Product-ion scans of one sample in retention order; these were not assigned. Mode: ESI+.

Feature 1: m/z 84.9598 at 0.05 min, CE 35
66.2971  100
53.0702  90
67.0036  88
72.1387  84
72.1533  78

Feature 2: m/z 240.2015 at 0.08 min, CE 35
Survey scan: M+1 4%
173.5360  100
162.7467  58
211.5299  55
83.5039  53
107.4715  52
65.8914  51
101.8577  51
59.3167  49
229.4140  46
73.1087  42

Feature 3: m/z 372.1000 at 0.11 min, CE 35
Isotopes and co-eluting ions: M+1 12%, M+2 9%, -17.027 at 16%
73.0472  100
91.0579  99
356.0717  86
286.0109  77
285.0109  49
269.9789  20
268.9793  19
74.0468  19
92.0572  16
92.0610  9
355.0715  9
74.0504  8
300.0640  6
149.0451  4
61.0106  4
75.0265  4
299.0621  3
304.0215  3

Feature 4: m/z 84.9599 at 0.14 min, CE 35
56.9650  100
58.8541  97
72.7939  87
56.6094  75
53.4237  75
57.1030  72
51.7984  67

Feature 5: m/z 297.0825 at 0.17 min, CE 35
283.0316  100
267.0000  89
281.0518  88
73.0472  68
91.0577  38
225.0438  31
265.0214  18
291.7049  11
62.0663  10

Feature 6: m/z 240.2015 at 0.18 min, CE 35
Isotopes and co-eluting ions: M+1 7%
240.2024  100
84.9814  92
223.2332  87
185.1843  86
78.0663  85
63.0708  78

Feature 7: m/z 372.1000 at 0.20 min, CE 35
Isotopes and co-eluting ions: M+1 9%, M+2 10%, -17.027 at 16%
73.0472  100
91.0579  89
356.0719  70
286.0109  64
285.0108  43
269.9794  19
74.0468  15
268.9796  15
92.0573  13
74.0505  11
355.0711  9
92.0610  8
300.0637  6
61.0107  5
268.0001  5
167.0565  4
149.0457  4
267.0001  3

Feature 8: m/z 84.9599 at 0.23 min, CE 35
77.1113  100
58.7726  93
60.7939  92
56.9650  83
78.0380  83
56.3852  78

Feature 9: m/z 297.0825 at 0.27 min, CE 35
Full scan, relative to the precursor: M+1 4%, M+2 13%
283.0315  100
267.0005  76
73.0472  65
281.0525  61
91.0577  31
225.0439  20
265.0213  13
287.3391  11
229.0027  10
205.0771  9
214.1426  9
174.9156  9
65.0302  8

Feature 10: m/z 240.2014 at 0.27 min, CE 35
203.7899  100
240.2014  80
101.1131  80
64.0925  78
126.0656  75

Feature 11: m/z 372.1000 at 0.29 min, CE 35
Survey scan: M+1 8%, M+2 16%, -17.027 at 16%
91.0579  100
73.0472  100
356.0721  80
286.0107  77
285.0109  48
269.9792  21
268.9792  15
74.0468  15
92.0573  15
355.0717  12
92.0610  11
74.0506  8
300.0630  6
167.0563  4
268.0012  4
149.0454  4
304.0218  4
61.0107  3

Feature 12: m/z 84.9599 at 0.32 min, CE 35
74.5483  100
57.1833  95
53.9565  89
73.1613  89

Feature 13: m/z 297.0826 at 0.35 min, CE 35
283.0317  100
267.0002  76
73.0472  60
281.0520  59
91.0577  35
225.0435  24
265.0207  23
272.2234  11
117.0480  8
136.8317  8
265.8098  8
92.0464  7

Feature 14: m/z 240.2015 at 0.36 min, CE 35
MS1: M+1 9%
159.5526  100
192.2186  91
105.3051  88
73.0472  87
73.7578  86
114.8467  83
64.3760  82
120.7820  82
59.1332  76

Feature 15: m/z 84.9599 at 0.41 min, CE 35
57.6447  100
73.5001  99
78.5755  89
76.6681  81

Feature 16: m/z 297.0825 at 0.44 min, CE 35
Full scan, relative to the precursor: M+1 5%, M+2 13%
283.0314  100
267.0003  99
281.0524  75
73.0473  53
225.0439  34
91.0578  28
265.0212  19
131.9334  12
229.0019  10
286.7495  9
110.9187  9
222.1912  9
89.8959  9
60.0053  8
210.2306  8
63.0490  7
60.9528  7

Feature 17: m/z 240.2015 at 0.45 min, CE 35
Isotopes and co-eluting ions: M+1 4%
141.1123  100
74.0465  91
54.0122  89
108.9683  89

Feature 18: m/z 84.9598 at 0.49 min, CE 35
56.9652  100
69.4370  48
61.4285  48
54.3360  47
54.3280  45
67.1311  43

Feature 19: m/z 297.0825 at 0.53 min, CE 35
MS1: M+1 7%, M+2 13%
283.0317  100
267.0002  79
281.0527  78
73.0472  45
91.0577  36
225.0439  23
265.0209  21
72.0813  10
229.0019  9
224.9055  9
207.0310  8
56.9543  8

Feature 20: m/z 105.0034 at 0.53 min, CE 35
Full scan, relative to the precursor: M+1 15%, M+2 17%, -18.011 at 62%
105.0038  100
86.9932  82
68.9826  34
101.3500  1
95.6571  1

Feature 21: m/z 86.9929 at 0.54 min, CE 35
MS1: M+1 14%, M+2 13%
69.0703  100
50.4693  90
83.6924  89
63.4321  84

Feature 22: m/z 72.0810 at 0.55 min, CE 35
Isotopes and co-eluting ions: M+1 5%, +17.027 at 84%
72.0813  100
68.9915  1

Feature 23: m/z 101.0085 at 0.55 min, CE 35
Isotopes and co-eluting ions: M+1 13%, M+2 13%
59.0494  100
55.0545  92
65.0660  32
79.0424  30
67.9542  29

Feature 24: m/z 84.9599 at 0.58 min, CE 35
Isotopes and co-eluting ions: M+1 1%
56.9650  100
56.2369  41
50.6824  39
69.6188  39
76.9159  37
59.6947  35

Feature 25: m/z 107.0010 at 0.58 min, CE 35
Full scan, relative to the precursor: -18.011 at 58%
107.0014  100
88.9906  55
76.9886  40
80.8981  37

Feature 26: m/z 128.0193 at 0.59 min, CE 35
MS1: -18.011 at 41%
109.1017  100
69.8386  85
63.3042  75
106.0813  73
73.1849  71
54.6274  71
84.1271  71
89.2585  70
53.5784  70
87.8560  68

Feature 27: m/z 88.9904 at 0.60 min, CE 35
72.0813  100
61.0288  2
55.0545  1

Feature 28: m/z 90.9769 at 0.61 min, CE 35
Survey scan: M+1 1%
62.9822  100
73.0844  37
90.9769  23
62.8874  12

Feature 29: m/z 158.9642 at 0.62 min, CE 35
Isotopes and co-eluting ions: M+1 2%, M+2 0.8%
90.9772  100
62.9820  1

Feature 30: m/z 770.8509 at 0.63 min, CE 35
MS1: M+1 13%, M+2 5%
80.9483  100
216.9236  45
206.8947  41
96.9223  33
90.9771  24
82.9454  24
256.8220  23
196.8661  18
254.8247  17
208.8917  17
112.8962  16
392.7980  16
382.7688  15
264.8533  15
390.8005  15
226.9527  14
198.8628  14
98.9195  12

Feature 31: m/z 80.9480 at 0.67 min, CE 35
80.9484  100
79.0545  13
55.0277  6

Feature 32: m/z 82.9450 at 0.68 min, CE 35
82.9453  100
80.3729  42
62.1461  37
61.1613  37
58.0279  36
55.6781  35
67.3277  34

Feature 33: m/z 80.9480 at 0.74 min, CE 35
79.0545  100
50.0006  22

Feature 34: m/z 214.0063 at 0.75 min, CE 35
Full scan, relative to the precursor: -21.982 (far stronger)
95.0496  100
69.0702  78
149.9964  65
149.9772  65
214.0069  61
101.0105  54
113.8961  47
61.9138  46
147.1268  46

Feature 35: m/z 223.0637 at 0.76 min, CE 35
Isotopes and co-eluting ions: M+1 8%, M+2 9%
112.0511  100
209.0124  13
223.0644  5
73.0472  4
95.0244  3
91.0576  2
149.0236  1
196.9756  1
191.0014  1

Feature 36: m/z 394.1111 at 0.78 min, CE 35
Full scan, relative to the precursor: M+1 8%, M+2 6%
148.0610  100
98.9844  78
84.0447  68
173.0217  65
116.0708  48
311.0935  40
130.0505  36
320.7686  36
64.9284  35
73.0253  32

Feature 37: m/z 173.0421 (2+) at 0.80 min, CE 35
100.0762  100
84.0813  81
58.0655  31
75.0921  28
129.1029  28
98.9847  17
70.0655  12
228.1719  12
72.0449  10
173.0426  9
245.1983  8
227.1875  7
171.1133  6
101.0794  6
85.0844  6
67.0545  6
86.0603  5
153.1027  4

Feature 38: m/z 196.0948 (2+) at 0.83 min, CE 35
128.0712  100
82.0656  43
84.0449  19
191.1035  15
173.0927  10
55.9346  8
149.9616  7
91.9559  6
55.0545  6
174.0766  5
84.0811  5
130.0503  4
129.0745  4
72.0811  3
257.1145  3
73.9453  3
163.9408  3
193.0977  3

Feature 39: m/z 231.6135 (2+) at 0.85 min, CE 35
128.0712  100
82.0656  49
262.1408  26
199.1085  25
173.0928  18
302.1360  11
84.0449  11
244.1302  9
239.1037  7
90.0555  7
84.0813  6
153.1029  5
129.0745  5
70.0656  5
191.1036  5
193.0981  4
129.0666  4
257.1142  3

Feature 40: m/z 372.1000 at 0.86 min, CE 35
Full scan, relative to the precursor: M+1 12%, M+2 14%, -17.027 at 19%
73.0472  100
91.0579  89
286.0110  65
356.0719  59
285.0107  37
269.9795  21
92.0573  18
268.9796  16
74.0468  13
74.0506  11
355.0711  10
92.0610  9
300.0630  6
61.0107  4
149.0453  4
268.0005  4
75.0264  4
299.0621  3

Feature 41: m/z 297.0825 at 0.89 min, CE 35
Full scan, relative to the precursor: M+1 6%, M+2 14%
283.0312  100
73.0472  89
267.0002  84
281.0524  72
91.0577  34
225.0437  31
265.0220  19
118.8496  13
57.0700  13
252.7250  12
78.0522  12
87.9134  11
121.1215  10
102.9139  10
207.2039  10

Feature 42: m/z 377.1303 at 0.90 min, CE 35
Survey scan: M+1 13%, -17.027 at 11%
149.9946  100
169.8964  98
133.0609  84
119.0374  78
150.0029  74
81.0290  72
134.1601  64

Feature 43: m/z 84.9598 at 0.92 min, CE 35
71.3410  100
83.4493  96
61.4001  88
61.9355  88
80.7748  88
74.1243  86
52.3009  85
57.5962  84

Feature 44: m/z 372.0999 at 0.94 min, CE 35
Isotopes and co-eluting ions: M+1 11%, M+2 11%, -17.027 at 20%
73.0472  100
91.0579  91
356.0719  77
286.0108  66
285.0108  45
269.9792  24
268.9795  17
92.0570  17
74.0469  15
355.0712  12
74.0506  11
92.0608  9
267.9998  7
300.0627  6
75.0261  5
299.0628  5
167.0560  4
284.0319  4

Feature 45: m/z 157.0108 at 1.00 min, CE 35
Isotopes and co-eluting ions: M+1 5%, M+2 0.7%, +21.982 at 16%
79.0218  100
63.9982  16
61.0111  6
62.0189  1

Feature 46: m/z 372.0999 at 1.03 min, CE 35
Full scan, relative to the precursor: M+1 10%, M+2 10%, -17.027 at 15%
73.0473  100
91.0579  90
286.0109  62
356.0718  60
285.0108  44
269.9793  23
74.0468  17
268.9792  15
92.0578  13
92.0606  11
74.0505  8
355.0718  8
300.0634  7
299.0625  5
268.0004  4
287.0084  3
75.0265  3
61.0106  3

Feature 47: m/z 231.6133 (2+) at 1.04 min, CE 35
128.0712  100
82.0656  51
199.1085  26
262.1407  26
173.0927  21
302.1357  12
244.1301  10
84.0448  9
239.1034  8
90.0555  7
84.0812  5
153.1026  5
129.0745  4
79.0216  4
191.1034  4
193.0977  3
55.0544  3
227.1035  3

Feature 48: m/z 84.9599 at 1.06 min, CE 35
67.9069  100
55.6020  98
50.3466  87
66.6775  86
77.2237  85

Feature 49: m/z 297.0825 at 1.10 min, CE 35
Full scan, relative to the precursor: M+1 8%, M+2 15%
283.0321  100
73.0473  89
267.0001  84
281.0522  74
91.0576  42
225.0445  22
132.9808  14
265.0213  13
175.2283  12

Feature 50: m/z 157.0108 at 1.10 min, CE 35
79.0217  100
63.9982  14
61.0111  7
55.0545  1
62.0187  1
69.0702  1

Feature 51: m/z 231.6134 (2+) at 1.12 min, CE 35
128.0711  100
82.0656  56
199.1082  32
262.1407  23
173.0927  21
79.0215  17
84.0447  15
302.1368  14
72.0810  10
84.0811  10
244.1301  9
153.1027  8
55.0546  8
90.0553  8
239.1037  7
129.0744  7
193.0980  6
257.1152  6

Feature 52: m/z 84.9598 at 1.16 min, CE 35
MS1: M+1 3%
56.9650  100
64.4210  71
57.4609  71
59.1773  64

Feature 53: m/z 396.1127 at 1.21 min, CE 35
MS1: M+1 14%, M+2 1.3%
174.0393  100
112.0509  4
245.0648  2
341.2427  1
276.0190  1
323.1062  1
79.8968  1

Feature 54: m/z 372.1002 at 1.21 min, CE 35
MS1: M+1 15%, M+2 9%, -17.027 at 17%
73.0472  100
91.0579  73
356.0720  55
286.0107  52
285.0107  34
269.9794  21
74.0468  15
268.9795  12
92.0572  11
74.0504  10
355.0709  8
92.0610  8
300.0626  6
61.0107  4
149.0453  3
268.0012  3
340.0413  3
299.0628  3

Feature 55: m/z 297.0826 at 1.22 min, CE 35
283.0312  100
267.0000  82
73.0472  77
281.0524  62
91.0577  31
225.0437  29
149.9913  17
265.0212  17
149.9995  16
293.3240  11
149.9746  11
70.8976  11
174.1078  10

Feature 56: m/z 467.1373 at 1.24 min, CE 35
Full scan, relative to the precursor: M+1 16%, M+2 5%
245.0640  100
102.8795  4
212.9928  4
123.1480  3
116.0793  3
161.8668  3
138.9732  3
75.8961  3

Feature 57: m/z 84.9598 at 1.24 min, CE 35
63.7666  100
52.3786  92
60.7379  91
68.3428  89
61.4919  86
51.6443  85
72.7147  82
62.2616  80

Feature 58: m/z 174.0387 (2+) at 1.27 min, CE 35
113.9645  100
174.0392  38
56.9425  36
131.9746  33
100.0760  25
141.9588  19
85.0986  19
64.4409  19
162.3740  18
64.2717  17
71.5332  17
243.7306  17
183.5655  17
56.7725  16
165.8704  16
54.5629  16
146.1169  16
175.9388  16

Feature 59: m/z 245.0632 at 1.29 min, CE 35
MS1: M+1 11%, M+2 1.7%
245.0641  100
63.9118  8
114.9823  8
57.0702  7
99.0921  6

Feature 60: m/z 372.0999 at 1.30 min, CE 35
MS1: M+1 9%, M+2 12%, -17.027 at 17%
73.0473  100
91.0579  79
356.0719  65
286.0110  64
285.0109  39
269.9793  23
74.0468  17
92.0572  14
268.9796  13
74.0505  11
355.0711  9
92.0610  8
300.0627  7
167.0559  6
268.0012  5
129.0551  3
61.0107  3
284.0325  3

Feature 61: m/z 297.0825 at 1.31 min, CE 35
283.0316  100
266.9998  82
73.0473  66
281.0518  58
91.0578  28
225.0437  21
150.8961  13
285.2814  10
189.8266  9
202.2012  9
291.7401  9

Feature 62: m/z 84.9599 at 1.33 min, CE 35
56.9651  100
61.0564  77
60.0529  72
60.8920  69

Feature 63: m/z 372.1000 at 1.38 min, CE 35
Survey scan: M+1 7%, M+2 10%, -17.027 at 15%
73.0472  100
91.0579  88
286.0111  59
356.0719  57
285.0108  36
269.9792  20
74.0469  15
268.9795  15
92.0572  12
355.0719  10
300.0629  10
92.0610  9
74.0506  9
268.0000  4
167.0553  4
284.0319  3
267.0006  3
61.0107  3

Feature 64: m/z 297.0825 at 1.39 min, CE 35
283.0314  100
281.0523  74
266.9999  69
73.0472  68
91.0576  41
225.0437  33
227.0226  11
229.0011  10
51.0104  10
102.9006  10
50.0487  10
273.8217  10
167.1829  10
209.7553  9
149.0222  9
192.1166  9
110.9736  9

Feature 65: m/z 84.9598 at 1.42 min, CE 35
50.2806  100
50.3378  77
82.6797  68
70.3218  66
78.6218  65

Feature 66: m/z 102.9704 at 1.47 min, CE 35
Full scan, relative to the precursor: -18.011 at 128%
56.9651  100
84.9599  75
92.9597  36
58.2822  34
67.1332  31
67.4251  28
53.7167  27
89.4707  27
88.1768  25

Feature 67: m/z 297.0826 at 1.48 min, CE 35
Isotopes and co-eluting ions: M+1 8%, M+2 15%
283.0313  100
267.0001  85
73.0473  72
281.0518  67
91.0576  43
225.0441  27
265.0213  22
209.0130  11
56.0161  10
295.2958  10
125.1597  10
136.0235  10
236.1436  9
80.9974  9

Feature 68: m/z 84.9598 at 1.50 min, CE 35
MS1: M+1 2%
73.6711  100
73.4497  93
57.0590  90
63.9175  87

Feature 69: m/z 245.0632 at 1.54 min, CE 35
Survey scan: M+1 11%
245.0641  100
84.0447  11
71.0857  7
204.1331  6

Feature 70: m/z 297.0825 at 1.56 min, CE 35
281.0526  100
283.0312  94
267.0002  92
73.0472  59
91.0576  40
265.0201  25
225.0440  24
75.0551  10
203.8909  9

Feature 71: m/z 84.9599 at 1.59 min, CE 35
59.1000  100
56.9652  98
65.0766  96
56.4703  94
52.2615  89

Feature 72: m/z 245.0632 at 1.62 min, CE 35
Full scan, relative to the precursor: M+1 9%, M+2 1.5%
70.0655  100
245.0638  39
84.0447  6
118.1461  5
55.9828  4

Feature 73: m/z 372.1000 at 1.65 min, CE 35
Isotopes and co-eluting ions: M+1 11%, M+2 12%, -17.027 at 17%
73.0472  100
91.0579  86
286.0107  56
356.0717  56
285.0108  39
269.9794  17
74.0468  16
268.9796  15
92.0572  13
92.0610  8
74.0505  8
355.0713  5
300.0638  5
61.0107  3
299.0629  3
75.0264  3
268.0001  3
167.0556  3

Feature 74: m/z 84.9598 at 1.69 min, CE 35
67.0546  100
59.1344  95
50.4689  90
69.7565  83
69.4635  83
79.2769  78

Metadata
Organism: Vibrio cholerae
Acquired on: Thermo Fusion Orbitrap
Material: bacterial cells
Strain: N16961 background
Method: rp pos
Sample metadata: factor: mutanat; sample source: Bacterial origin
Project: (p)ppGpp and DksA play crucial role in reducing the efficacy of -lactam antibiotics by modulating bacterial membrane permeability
